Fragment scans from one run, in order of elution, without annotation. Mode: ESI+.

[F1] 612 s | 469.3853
469.385:100 / 467.378:6 / 467.229:10 / 425.359:7 / 364.076:6 / 356.781:6 / 342.314:9 / 318.797:7 / 309.331:9 / 285.305:8 / 285.111:9 / 256.135:11 / 245.068:8 / 200.860:5 / 182.915:6 / 158.153:7 / 151.150:5 / 140.956:8 / 107.080:10 / 95.085:11 / 93.072:11 / 85.955:6

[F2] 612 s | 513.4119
513.410:100 / 511.406:12 / 467.331:11 / 426.814:10 / 415.811:11 / 394.471:10 / 363.792:12 / 336.805:10 / 291.802:10 / 288.838:11 / 280.871:14 / 273.790:10 / 261.128:13 / 256.269:11 / 186.893:9 / 186.136:10 / 184.893:12 / 175.122:9 / 146.913:10 / 137.129:10 / 109.107:14 / 81.066:13

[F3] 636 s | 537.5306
499.268:10 / 497.293:10 / 426.793:10 / 409.971:10 / 408.781:10 / 395.783:10 / 381.800:25 / 371.162:10 / 352.816:10 / 336.831:12 / 299.303:23 / 290.907:10 / 285.822:10 / 284.329:12 / 284.286:10 / 282.278:100 / 281.293:16 / 264.858:12 / 209.114:10 / 205.052:11 / 185.088:12 / 123.942:10

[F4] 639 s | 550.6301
550.628:100 / 548.354:15 / 547.382:15 / 547.333:15 / 485.363:15 / 485.227:17 / 425.221:17 / 383.009:20 / 352.798:22 / 340.768:18 / 323.146:16 / 315.156:15 / 296.337:15 / 253.214:17 / 189.011:19 / 185.167:16 / 184.886:15 / 176.031:16 / 149.992:13 / 135.121:17 / 107.964:17 / 90.981:14

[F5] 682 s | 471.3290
471.328:100 / 469.444:9 / 460.550:15 / 427.289:9 / 413.274:10 / 403.281:13 / 371.208:9 / 367.277:13 / 356.155:14 / 338.332:9 / 336.926:12 / 334.656:20 / 300.981:10 / 279.191:13 / 252.888:11 / 217.085:14 / 206.898:10 / 184.888:19 / 174.048:15 / 171.001:11 / 140.973:8 / 136.996:10

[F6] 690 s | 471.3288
471.327:100 / 469.384:25 / 469.229:12 / 445.975:17 / 432.419:14 / 400.949:12 / 371.242:13 / 369.670:16 / 323.189:13 / 274.020:15 / 269.038:14 / 257.208:14 / 257.043:12 / 255.032:16 / 241.111:14 / 233.231:15 / 216.933:17 / 176.065:22 / 140.087:14 / 135.000:13 / 119.013:16 / 95.087:20

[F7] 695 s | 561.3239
561.319:100 / 559.519:89 / 559.381:68 / 558.501:15 / 515.312:17 / 499.424:18 / 469.255:17 / 445.002:16 / 416.226:15 / 404.740:14 / 357.165:17 / 348.796:18 / 325.824:15 / 277.073:15 / 255.223:16 / 252.872:14 / 232.900:18 / 222.967:14 / 214.873:16 / 194.980:15 / 180.108:17 / 158.962:35

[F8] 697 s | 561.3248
561.329:69 / 559.628:23 / 559.519:100 / 559.470:12 / 559.378:62 / 516.323:19 / 515.320:17 / 432.383:12 / 423.251:14 / 346.028:12 / 335.049:13 / 330.842:14 / 302.141:13 / 275.946:11 / 245.106:16 / 228.952:12 / 227.038:13 / 226.960:15 / 190.907:12 / 184.885:12 / 123.041:13 / 90.975:13

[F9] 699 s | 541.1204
541.121:100 / 539.367:27 / 372.173:17 / 371.158:18 / 330.047:22 / 314.189:19 / 302.317:20 / 301.315:26 / 301.056:17 / 300.060:17 / 288.184:24 / 284.289:40 / 283.047:19 / 274.274:28 / 270.975:19 / 265.014:19 / 223.954:17 / 200.951:17 / 176.092:20 / 128.115:22 / 96.924:21 / 82.949:21

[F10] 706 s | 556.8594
554.896:57 / 553.875:64 / 553.333:56 / 514.981:77 / 510.768:61 / 389.078:64 / 381.086:87 / 371.170:100 / 343.755:67 / 343.231:59 / 341.363:67 / 292.153:57 / 258.985:63 / 255.980:60 / 226.954:60 / 222.983:66 / 220.145:61 / 216.920:63 / 158.016:56 / 133.086:57 / 90.977:69 / 87.045:63

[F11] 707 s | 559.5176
559.518:100 / 515.323:22 / 489.457:12 / 378.873:15 / 358.184:12 / 352.810:12 / 346.280:11 / 289.042:12 / 226.954:28 / 226.879:12 / 216.924:16 / 211.128:12 / 190.027:15 / 186.145:13 / 175.025:13 / 174.059:12 / 158.967:21 / 135.007:12 / 118.970:15 / 113.980:12 / 105.994:13 / 90.974:12

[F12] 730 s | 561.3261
561.324:100 / 559.519:73 / 559.379:87 / 546.569:13 / 540.345:13 / 516.323:15 / 515.317:25 / 515.049:21 / 457.136:12 / 414.100:12 / 356.865:14 / 329.243:13 / 309.308:13 / 293.112:15 / 269.003:15 / 258.004:12 / 184.989:15 / 184.891:17 / 168.980:14 / 162.998:14 / 134.018:23 / 90.977:18

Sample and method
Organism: Mus musculus
Mass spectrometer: maXis
Preparation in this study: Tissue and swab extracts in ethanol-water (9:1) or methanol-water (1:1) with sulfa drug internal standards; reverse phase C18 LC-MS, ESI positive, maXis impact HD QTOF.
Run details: extract: ethanol-water (9:1); sex: female; genotype: specific pathogen free; health: healthy; method: extraction ethanol-water (9:1); C18 positive ESI
Data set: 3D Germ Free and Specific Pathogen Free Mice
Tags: mouse
